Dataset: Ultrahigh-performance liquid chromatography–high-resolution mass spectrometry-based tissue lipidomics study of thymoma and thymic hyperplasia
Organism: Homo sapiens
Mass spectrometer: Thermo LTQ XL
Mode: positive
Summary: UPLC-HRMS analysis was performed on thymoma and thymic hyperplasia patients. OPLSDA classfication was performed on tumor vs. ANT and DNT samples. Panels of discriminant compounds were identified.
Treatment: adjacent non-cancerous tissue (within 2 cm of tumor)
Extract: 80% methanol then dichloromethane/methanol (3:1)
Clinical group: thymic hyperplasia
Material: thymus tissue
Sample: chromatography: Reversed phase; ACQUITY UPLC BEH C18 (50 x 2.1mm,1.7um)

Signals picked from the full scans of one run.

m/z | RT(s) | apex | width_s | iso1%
174.185 | 33 | 9.7e4 | 5 | -
116.070 | 33 | 9.4e4 | 6 | -
195.122 | 33 | 9.1e4 | 5 | -
349.182 | 33 | 7.3e4 | 4 | -
102.127 | 34 | 2.3e6 | 4 | 7
246.243 | 35 | 5.1e6 | 6 | 15
290.269 | 35 | 2.8e6 | 6 | 16
334.295 | 35 | 5.4e5 | 6 | 8
100.075 | 35 | 2.2e5 | 7 | -
404.207 | 36 | 5.7e5 | 5 | 10
239.212 | 36 | 1.6e5 | 5 | 6
228.196 | 36 | 1.1e5 | 5 | 6
425.135 | 36 | 8.7e4 | 4 | 18
453.167 | 37 | 1.6e6 | 5 | 19
488.299 | 37 | 2.8e5 | 10 | 18
437.191 | 37 | 8.9e4 | 5 | 14
867.370 | 37 | 3.3e5 | 4 | 39
318.300 | 38 | 1.3e7 | 6 | 20
432.238 | 38 | 1.3e7 | 6 | 26
362.326 | 38 | 3.1e6 | 6 | 19
415.211 | 38 | 2.0e6 | 6 | 19
406.351 | 38 | 1.0e5 | 6 | 17
274.274 | 39 | 2.4e7 | 6 | 18
460.269 | 39 | 1.0e7 | 9 | 30
688.478 | 39 | 1.4e6 | 5 | 25
846.440 | 39 | 2.6e5 | 4 | 38
732.501 | 39 | 1.2e5 | 5 | 42
644.449 | 40 | 1.3e5 | 5 | 30
230.248 | 41 | 6.0e5 | 6 | 10
286.310 | 42 | 2.7e5 | 5 | 13
460.256 | 42 | 7.7e4 | 8 | 27
256.263 | 43 | 1.6e5 | 5 | 12
272.259 | 44 | 6.6e5 | 5 | 11
346.331 | 45 | 5.4e6 | 6 | 22
390.357 | 45 | 1.1e6 | 6 | 18
302.305 | 46 | 9.3e6 | 6 | 20
258.279 | 47 | 3.1e5 | 5 | 10
102.127 | 47 | 3.0e5 | 12 | -
279.159 | 48 | 3.8e5 | 5 | 10
324.216 | 48 | 1.4e5 | 4 | 8
296.258 | 48 | 1.3e5 | 5 | 10
341.316 | 48 | 1.2e5 | 5 | 10
314.341 | 48 | 1.2e5 | 5 | 12
389.111 | 48 | 3.6e5 | 5 | 13
368.424 | 48 | 2.2e5 | 5 | 13
406.137 | 48 | 1.9e5 | 5 | -
526.292 | 49 | 1.4e6 | 6 | 27
370.331 | 49 | 7.5e4 | 5 | 13
354.336 | 49 | 7.4e4 | 5 | 14
502.293 | 50 | 6.1e6 | 4 | 28
528.162 | 50 | 2.5e6 | 5 | 31
544.338 | 50 | 1.6e6 | 6 | 26
532.155 | 50 | 7.0e5 | 4 | 24
418.389 | 50 | 4.5e5 | 5 | 13
300.290 | 50 | 2.0e5 | 5 | 14
424.305 | 50 | 1.1e5 | 4 | 15
520.339 | 51 | 2.4e6 | 6 | 26
374.363 | 51 | 2.4e6 | 5 | 21
1003.575 | 51 | 9.3e4 | 4 | 41
334.310 | 51 | 8.9e4 | 5 | 19
330.337 | 52 | 4.3e6 | 6 | 21
528.308 | 52 | 7.1e5 | 6 | 17
502.328 | 52 | 3.4e5 | 5 | -
502.281 | 52 | 3.2e5 | 4 | 8
502.272 | 52 | 7.9e4 | 5 | 17
478.293 | 53 | 2.3e6 | 6 | 24
400.378 | 53 | 7.2e5 | 5 | 18
814.617 | 53 | 1.4e5 | 5 | 42
502.341 | 53 | 7.2e4 | 7 | 52
356.352 | 54 | 1.6e6 | 6 | 22
550.444 | 54 | 2.0e5 | 5 | 23
1007.525 | 54 | 1.6e5 | 4 | 46
523.245 | 54 | 1.4e5 | 6 | 23
546.353 | 54 | 7.8e4 | 5 | 22
502.313 | 55 | 2.5e7 | 7 | 30
530.346 | 55 | 1.8e7 | 8 | 35
986.600 | 55 | 3.0e6 | 4 | 60
485.289 | 55 | 2.5e6 | 5 | 30
480.156 | 55 | 3.2e5 | 4 | 17
508.186 | 55 | 1.7e5 | 4 | 28
109.624 | 55 | 1.6e5 | 4 | -
463.129 | 55 | 1.2e5 | 4 | 19
109.735 | 55 | 8.7e4 | 4 | -
507.269 | 55 | 7.2e4 | 6 | 26
991.550 | 55 | 7.0e4 | 4 | 57
558.377 | 56 | 2.5e5 | 6 | 24
674.460 | 56 | 1.1e5 | 4 | 31
399.394 | 57 | 6.7e5 | 6 | 19
336.326 | 57 | 4.9e5 | 5 | 16
980.619 | 57 | 8.3e4 | 5 | 60
352.320 | 58 | 1.2e6 | 6 | 22
530.361 | 58 | 1.4e5 | 9 | -
468.388 | 58 | 7.0e4 | 6 | 18
496.339 | 58 | 1.8e6 | 6 | 26
397.378 | 58 | 9.4e5 | 6 | 23
502.297 | 58 | 2.2e5 | 10 | -
424.362 | 58 | 1.2e5 | 6 | 15
522.355 | 59 | 1.2e6 | 6 | 25
530.331 | 59 | 7.0e5 | 6 | 28
534.449 | 59 | 3.1e5 | 5 | 25
